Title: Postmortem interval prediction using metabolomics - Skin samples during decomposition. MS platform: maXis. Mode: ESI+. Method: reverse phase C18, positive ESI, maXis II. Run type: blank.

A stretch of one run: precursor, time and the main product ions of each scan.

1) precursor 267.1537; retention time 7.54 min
> 93.0710;999
> 121.1049;918
> 232.1749;819
> 205.1460;786
> 203.1770;770
> 249.1366;737
> 145.1069;639
> 239.1541;606

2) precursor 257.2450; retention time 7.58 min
> 117.0905;999
> 163.0827;816
> 93.0624;746
> 122.1028;746
> 103.0767;648
> 197.1864;633
> 240.1224;619
> 104.9832;563
> 240.1928;549
> 237.2215;521
> 241.1478;507
> 171.9467;436

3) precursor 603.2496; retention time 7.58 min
> 365.1386;999
> 366.1386;349
> 337.1020;298
> 368.1452;214
> 601.3156;210
> 261.1024;139
> 233.0543;135
> 337.1347;117
> 243.1011;113
> 117.0958;102
> 262.1007;97
> 312.2234;97
> 338.1126;93
> 261.0786;88
> 485.2832;82
> 471.1973;77
> 249.1504;75
> 263.1217;73

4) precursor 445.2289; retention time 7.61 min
> 233.0827;999
> 445.2300;974
> 333.1131;247
> 235.0682;197
> 117.0798;186
> 235.0923;183
> 234.0737;179
> 259.0316;158
> 243.0945;154
> 255.1133;147
> 258.9928;147
> 310.9889;147
> 260.0414;143
> 389.1422;143
> 195.1037;125
> 343.1442;111
> 443.1491;97
> 443.3170;97

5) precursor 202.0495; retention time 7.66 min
> 165.8221;999

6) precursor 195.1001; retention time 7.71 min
> 195.1045;999
> 195.0719;176
> 194.1193;152
> 195.1757;65

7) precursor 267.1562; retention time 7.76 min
> 267.1541;999
> 109.0761;186
> 133.1066;161
> 233.2319;150
> 214.9829;148
> 85.0988;140
> 247.2461;140
> 215.1875;131
> 245.9975;126
> 261.0372;101

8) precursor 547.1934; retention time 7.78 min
> 337.1020;999
> 338.1091;214
> 233.0759;150
> 339.1089;65
> 277.2110;35
> 486.3690;32
> 336.9899;30
> 544.3869;29
> 336.9471;27
> 237.1089;25
> 234.0927;21

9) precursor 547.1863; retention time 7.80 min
> 337.1053;999
> 338.1092;247
> 233.0790;122
> 339.1079;72
> 234.0839;47
> 235.0966;37
> 233.0379;34
> 505.0264;34
> 365.1306;32
> 245.0905;28
> 339.1678;27
> 233.0125;26
> 545.3556;23
> 244.1946;21

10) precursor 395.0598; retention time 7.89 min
> 337.1078;999
> 337.0632;426
> 125.1335;229
> 293.0348;225
> 291.1708;176
> 353.2818;176
> 393.2809;155
> 250.0867;144
> 375.2843;144
> 337.0150;137
> 393.3027;123
> 332.1814;116
> 338.0862;116
> 372.2035;116
> 337.3754;53
> 337.6679;42

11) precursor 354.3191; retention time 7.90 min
> 331.2978;999
> 332.2917;282
> 349.3228;253
> 329.2950;250
> 117.0735;234
> 293.1311;191
> 313.2789;188
> 331.2505;178
> 222.0715;175
> 333.3098;162
> 137.1342;149
> 214.9889;136
> 239.0911;136
> 313.2448;136
> 141.1059;133
> 279.2288;133
> 217.0787;126
> 231.1565;126

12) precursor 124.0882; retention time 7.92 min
> 124.0877;999
> 124.0629;203
> 123.0942;127

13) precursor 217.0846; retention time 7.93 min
> 217.0852;999
> 201.1012;298
> 151.9318;221

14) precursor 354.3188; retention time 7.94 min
> 354.3174;999
> 331.3051;627
> 332.3007;269
> 331.2472;169
> 145.1084;115
> 313.3172;114
> 99.0627;108
> 333.3158;102
> 177.1034;95
> 116.0632;93
> 113.0262;84
> 239.0648;84
> 303.2819;80
> 79.0227;73
> 349.3193;71
> 159.0993;66
> 241.0375;65
> 336.2939;65

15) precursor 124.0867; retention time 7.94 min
> 124.0869;999
> 124.0613;106

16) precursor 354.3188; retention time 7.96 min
> 354.3151;999
> 331.3059;745
> 332.2986;365
> 349.3005;284
> 310.2947;114
> 148.0856;108
> 277.1807;106
> 136.0855;105
> 313.2827;90
> 314.3026;85
> 178.9847;83
> 111.0608;82
> 331.2496;80
> 113.0671;78
> 253.2878;77
> 135.0783;75
> 153.1031;69
> 350.3285;67

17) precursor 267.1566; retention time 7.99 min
> 267.1558;999
> 209.0603;94
> 233.0788;79
> 265.1721;68
> 265.2529;42

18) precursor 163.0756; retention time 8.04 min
> 163.0733;999
> 105.0379;340
> 106.0386;79
> 122.1013;19

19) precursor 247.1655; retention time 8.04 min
> 124.0826;999
> 206.1219;299
> 124.0370;223
> 173.0814;201
> 229.1392;193
> 165.0679;167
> 124.0623;117
> 125.0753;87
> 165.1115;42

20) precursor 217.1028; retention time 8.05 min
> 217.1007;999
> 176.0510;160
> 215.0373;71

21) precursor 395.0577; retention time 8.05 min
> 337.1063;999
> 125.1249;177
> 393.2174;175
> 313.1714;172
> 377.3394;150
> 384.1381;124
> 217.0860;117
> 233.0770;107
> 362.1229;107
> 353.0563;94
> 221.0754;81

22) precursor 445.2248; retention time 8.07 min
> 233.0778;999
> 389.1808;369
> 234.0511;335
> 132.1074;285
> 215.0434;256
> 233.0493;256
> 276.9890;256
> 315.0938;256
> 443.3240;197
> 424.3551;187
> 166.9998;177
> 179.0743;177
> 210.1331;153
> 427.3408;153
> 390.1111;138
> 293.8103;93

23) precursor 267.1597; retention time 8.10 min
> 265.1360;999
> 265.2173;791
> 95.0879;645
> 221.2057;614
> 249.1546;541
> 85.0667;385
> 265.2573;302
> 222.8129;115

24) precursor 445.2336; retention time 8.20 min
> 445.2284;999
> 233.0699;790
> 289.1584;270
> 371.1648;270
> 443.3082;270
> 179.0019;250
> 259.0169;242
> 389.1616;242
> 157.9765;209
> 443.3405;205
> 333.0825;197
> 304.0172;192
> 235.0900;180
> 232.8981;172
> 443.2308;160
> 315.0862;147
> 287.0714;143
> 236.9899;139

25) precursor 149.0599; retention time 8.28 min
> 149.0583;999
> 80.9482;104

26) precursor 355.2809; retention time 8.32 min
> 355.2821;999
> 332.3022;241
> 125.1363;137
> 79.0187;127
> 326.3459;127
> 121.0770;125
> 242.1581;110
> 313.2859;110
> 243.1328;108
> 267.0075;108
> 123.0560;101
> 243.2151;99
> 331.2902;99
> 314.2873;91
> 312.0578;85
> 312.3304;85
> 222.0517;76
> 331.2093;76

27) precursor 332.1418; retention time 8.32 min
> 149.0601;999
> 150.0657;240
> 307.1964;132
> 315.1337;126
> 105.0303;118
> 148.9990;118
> 163.1222;112
> 209.1545;104
> 262.0459;99
> 234.0641;93
> 150.0428;89
> 217.0806;77
> 217.0118;59

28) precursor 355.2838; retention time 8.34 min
> 331.3028;999
> 332.3213;460
> 232.1637;370
> 349.3321;290

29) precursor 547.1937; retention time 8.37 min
> 337.1088;999
> 338.1038;197
> 233.0819;132
> 337.0522;87
> 261.1070;49
> 151.1113;35
> 336.1812;34
> 231.0947;31
> 253.1405;31
> 490.9807;30
> 193.0043;30
> 311.0877;29
> 281.1355;28
> 339.0761;27
> 307.1421;25
> 317.2122;24
> 353.0210;24
> 379.0267;24

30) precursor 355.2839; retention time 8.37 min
> 355.2803;999
> 331.3051;189
> 102.0250;147
> 336.2487;138
> 353.0421;121
> 337.2390;116
> 297.1682;110
> 280.2315;93
> 353.2655;87
> 111.1144;82

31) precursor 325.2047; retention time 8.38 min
> 231.1351;999
> 289.1266;843
> 152.0576;766
> 291.1945;740
> 265.2658;701
> 277.2120;584
> 251.2020;532
> 256.2645;532
> 244.8544;467
> 267.1346;454

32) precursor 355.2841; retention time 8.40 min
> 355.2811;999
> 331.2990;136
> 191.1095;131
> 317.0256;131
> 351.8410;129
> 222.0770;114
> 353.2761;98
> 318.1367;45
> 331.2022;43

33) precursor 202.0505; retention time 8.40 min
> 202.0517;999
> 163.0774;179
> 185.1561;119
> 95.1004;40
> 95.9444;37

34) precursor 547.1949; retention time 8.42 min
> 337.1028;999
> 338.1055;254
> 233.0805;115
> 339.1379;69
> 337.0371;57
> 192.9955;43
> 329.2185;42
> 287.1338;40
> 105.0392;39
> 342.2040;34
> 231.0489;31
> 246.1065;30
> 338.0557;30
> 237.1440;29
> 323.1388;29
> 305.1422;29
> 432.9522;28
> 310.8114;26

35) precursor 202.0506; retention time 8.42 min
> 202.0510;999
> 166.0834;124
> 162.9017;91

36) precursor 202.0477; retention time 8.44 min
> 202.0498;999
> 132.1056;123
> 182.9665;93

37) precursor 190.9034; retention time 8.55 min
> 122.0777;999
> 176.1179;342

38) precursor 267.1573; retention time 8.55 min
> 267.1540;999
> 265.1291;84
> 207.1311;76
> 265.2559;72
> 223.1988;61
> 209.0755;56
> 233.0717;36
> 227.0929;30
> 152.0851;17

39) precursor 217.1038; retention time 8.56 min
> 217.1049;999
> 183.1025;201
> 163.8256;71

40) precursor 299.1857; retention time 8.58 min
> 299.1874;999
> 280.2325;473
> 147.0488;404
> 253.1754;320
> 183.1300;313
> 243.2071;305
> 261.2301;282
> 198.1058;275
> 169.1041;252
> 253.7497;252

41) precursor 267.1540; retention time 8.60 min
> 267.1525;999
> 95.0823;217
> 228.2286;124
> 250.1430;124
> 249.1529;105
> 179.1778;84
> 149.0911;79

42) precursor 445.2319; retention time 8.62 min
> 445.2345;999
> 233.0867;319
> 443.3323;254
> 443.2879;225
> 259.0368;213
> 234.0853;189
> 287.0989;135
> 343.2079;130
> 224.1271;123
> 327.0766;115
> 342.9781;115
> 429.0999;103
> 220.9904;101
> 345.1715;101
> 358.9992;92
> 360.0314;74
> 306.1841;61
> 389.1545;54

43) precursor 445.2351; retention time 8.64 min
> 443.3359;999
> 179.0724;313
> 443.1421;221
> 443.2472;203
> 315.1076;200
> 378.2342;160
> 179.0535;154
> 429.0574;132
> 222.1113;129
> 305.1744;129
> 315.0812;117
> 261.0594;111
> 233.0763;105
> 174.9758;77
> 259.0253;55
> 299.0309;52

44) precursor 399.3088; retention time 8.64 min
> 399.3059;999
> 233.0754;179
> 149.1389;112
> 177.0906;102
> 261.1151;91
> 235.1626;89
> 261.1643;85
> 379.3112;75
> 232.0568;71
> 266.1458;71
> 397.3705;69
> 228.1580;35

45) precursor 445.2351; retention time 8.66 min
> 443.3379;999
> 177.0278;506
> 389.1741;493
> 443.3110;416
> 233.0765;395
> 315.0721;395
> 179.0429;361
> 179.0608;354
> 425.2633;298
> 147.0681;291
> 315.1044;291
> 371.1343;271
> 421.9630;271
> 318.0151;264
> 342.7670;257
> 316.0976;243
> 259.0350;236
> 350.6649;229

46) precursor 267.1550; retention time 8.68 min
> 267.1547;999
> 265.0642;108
> 156.1247;107
> 251.1980;82
> 249.1674;65
> 233.0763;48
> 180.1537;44

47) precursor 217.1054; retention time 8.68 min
> 217.1029;999
> 82.9423;92
> 193.1730;47

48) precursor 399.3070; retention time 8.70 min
> 399.3081;999
> 284.3517;176
> 163.0730;173
> 262.1029;137
> 233.0816;132
> 337.1064;120
> 338.0753;113
> 326.1344;99
> 339.1119;94
> 261.1124;91
> 341.1783;82
> 397.3723;53

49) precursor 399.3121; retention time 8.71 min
> 163.0753;999
> 233.0735;844
> 217.0826;551
> 338.1097;457
> 261.1072;396
> 337.0922;336
> 208.8874;327
> 397.1985;327
> 397.2624;327
> 382.2943;310
> 249.0361;164
> 167.9935;146

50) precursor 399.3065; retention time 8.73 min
> 399.3040;999
> 261.1058;150
> 129.0533;116
> 262.1046;106
> 337.1092;101
> 339.1244;96
> 365.2261;86
> 329.1547;72
> 208.9066;67
> 255.1543;59
> 379.3087;59
> 256.2058;50
> 339.0803;21

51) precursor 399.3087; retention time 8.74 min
> 338.0910;999
> 111.0523;644
> 171.0584;591
> 337.0839;500
> 339.3356;486
> 217.0742;434
> 184.8532;381
> 393.4512;184

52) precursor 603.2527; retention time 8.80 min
> 365.1328;999
> 261.0988;225
> 265.0933;106
> 290.0448;106
> 337.1139;97
> 323.2772;88
> 175.0924;80
> 196.0080;73
> 366.1146;73
> 261.1372;68
> 399.2092;68
> 367.1558;61
> 396.0661;58
> 336.9838;57
> 368.1363;57
> 337.0918;55
> 367.1045;55
> 366.0851;52

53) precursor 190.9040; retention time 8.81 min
> 149.0272;999
> 173.0684;980
> 122.1014;867
> 178.8500;660

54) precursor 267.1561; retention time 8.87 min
> 267.1538;999
> 167.1166;140
> 231.1761;105
> 167.0932;92
> 198.1183;78
> 250.1523;68
> 123.0815;37

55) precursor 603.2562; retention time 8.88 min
> 365.1364;999
> 366.1398;415
> 261.1051;308
> 337.1023;219
> 262.1207;171
> 289.1432;121
> 469.2924;110
> 601.2238;103
> 291.1212;101
> 335.9964;98
> 341.2554;96
> 515.3625;96
> 291.1466;91
> 507.3297;91
> 371.1572;89
> 601.4350;89
> 338.1043;87
> 357.2530;87

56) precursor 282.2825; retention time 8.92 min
> 117.0999;999
> 97.1100;905
> 82.0719;890
> 114.0917;890
> 245.2310;687
> 260.8892;562
> 247.1673;437

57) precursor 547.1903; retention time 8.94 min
> 337.1038;999
> 338.0977;255
> 233.0846;148
> 305.1327;101
> 233.0666;86
> 321.2357;74
> 251.0911;73
> 233.0333;70
> 262.2209;67
> 361.0294;63
> 349.1940;62
> 204.0966;61
> 338.0641;58
> 366.1281;55
> 545.3608;52
> 234.0868;50
> 339.1209;47
> 336.8134;46

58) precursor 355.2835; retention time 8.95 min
> 355.2798;999
> 353.2025;162
> 237.1561;80
> 279.2085;80
> 338.2907;64
> 336.3102;52
> 263.2528;29

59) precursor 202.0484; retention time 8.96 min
> 202.0502;999
> 187.0387;86
> 177.9527;67

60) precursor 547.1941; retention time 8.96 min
> 337.1004;999
> 338.1081;317
> 545.4286;176
> 337.1493;131
> 240.0033;124
> 545.3956;120
> 212.1035;118
> 161.0007;89
> 237.8971;89
> 378.9924;87
> 529.5172;85
> 337.0367;83
> 306.2974;81
> 338.0218;81
> 233.0299;79
> 232.9353;75
> 378.2627;75
> 502.4204;72

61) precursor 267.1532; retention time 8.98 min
> 267.1511;999
> 231.1641;95
> 249.2186;46
> 161.1311;37
> 157.0867;25

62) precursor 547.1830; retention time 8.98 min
> 337.0992;999
> 338.1079;564
> 233.0787;264
> 365.1404;180
> 283.1264;123
> 242.1389;112
> 336.2843;108
> 235.1010;102
> 267.2762;86
> 545.3779;86
> 234.0826;84
> 347.8698;80
> 332.3385;76
> 338.0571;72
> 276.2233;67
> 324.7234;53
> 337.7430;51
> 337.4107;27

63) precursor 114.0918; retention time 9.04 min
> 114.0920;999
> 113.0398;181
> 114.1805;108
> 113.3658;80

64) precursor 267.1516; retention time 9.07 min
> 190.9702;999
> 231.2062;584
> 221.9130;494
> 249.1506;494
> 252.1974;483
> 265.1385;438
> 265.2737;180

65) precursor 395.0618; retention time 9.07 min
> 337.1047;999
> 338.0982;364
> 337.0659;274
> 393.2809;243
> 233.0810;239
> 195.1250;219
> 91.0434;188
> 393.3772;188
> 147.1140;172
> 393.2546;145
> 323.1530;141
> 393.2330;137
> 237.0479;114
> 161.1349;110
> 213.1674;74
> 307.1978;71
> 340.6643;47
> 185.1355;43

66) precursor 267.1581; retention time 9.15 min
> 100.0711;999
> 248.0944;694
> 249.2664;559

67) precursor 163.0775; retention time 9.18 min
> 163.0752;999
> 105.0295;384
> 77.0460;165
> 106.0334;111

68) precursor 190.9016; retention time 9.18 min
> 122.0761;999
> 105.0768;799
> 190.9044;388

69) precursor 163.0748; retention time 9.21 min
> 163.0776;999
> 163.0343;466
> 162.1267;150
> 163.1055;123

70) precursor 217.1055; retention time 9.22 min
> 217.1080;999
> 160.0645;168
> 177.0179;41

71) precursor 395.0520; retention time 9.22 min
> 337.0988;999
> 338.1150;240
> 121.0647;167
> 377.2988;136
> 393.2520;131
> 349.1862;121
> 183.9989;93
> 393.1982;77
> 80.9489;75
> 393.3471;70
> 393.1634;67
> 344.3995;54

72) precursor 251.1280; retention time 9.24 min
> 251.1270;999
> 150.0941;182
> 217.0878;182

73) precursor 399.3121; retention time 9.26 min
> 399.3074;999
> 337.1179;226
> 322.2006;156
> 337.0828;137
> 211.0968;117
> 397.3362;115
> 163.0854;107
> 221.1434;92
> 233.0801;74
> 203.0577;72
> 306.0684;66
> 261.1011;49

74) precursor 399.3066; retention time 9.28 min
> 399.3105;999
> 278.0013;114
> 218.0966;91
> 383.3307;88
> 397.3113;81
> 218.0782;69
> 233.0720;69
> 338.0879;68
> 337.0931;65
> 187.0306;60
> 150.0478;48
> 287.2609;31
